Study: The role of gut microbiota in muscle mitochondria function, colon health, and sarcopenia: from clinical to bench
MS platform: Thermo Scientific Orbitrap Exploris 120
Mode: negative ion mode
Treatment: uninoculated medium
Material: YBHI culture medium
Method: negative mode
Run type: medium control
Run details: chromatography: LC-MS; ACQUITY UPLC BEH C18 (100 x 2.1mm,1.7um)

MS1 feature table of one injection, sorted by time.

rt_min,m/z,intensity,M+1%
2.10,466.2,1.9e5,-
2.10,274.1,1.8e5,-
2.10,316.1,1.5e5,-
2.11,408.1,2.4e6,-
2.11,185.0,1.1e6,-
2.11,517.3,3.6e5,-
2.11,108.0,3.6e5,-
2.11,435.2,3.5e5,25
2.11,717.4,3.4e5,33
2.11,628.3,2.8e5,38
2.11,516.2,2.3e5,-
2.11,524.2,2.0e5,-
2.11,182.1,1.8e5,-
2.11,741.4,1.6e5,-
2.11,662.4,1.6e5,-
2.12,160.0,2.9e6,-
2.12,348.2,9.7e5,-
2.12,427.2,6.4e5,-
2.12,260.1,4.4e5,-
2.12,480.2,3.7e5,-
2.12,747.3,3.2e5,45
2.12,713.4,2.9e5,-
2.12,526.4,2.4e5,-
2.12,498.3,1.9e5,-
2.12,519.2,1.8e5,-
2.12,501.2,1.5e5,-
2.13,443.3,1.5e6,-
2.13,273.1,1.3e6,-
2.13,261.1,1.3e6,27
2.13,445.2,1.3e6,-
2.13,298.2,7.9e5,-
2.13,366.1,7.3e5,24
2.13,452.2,5.7e5,-
2.13,496.3,3.9e5,27
2.13,666.3,2.6e5,38
2.13,668.3,2.6e5,60
2.13,758.4,2.5e5,-
2.13,675.4,1.9e5,-
2.14,158.1,2.4e6,-
2.14,561.2,1.4e6,-
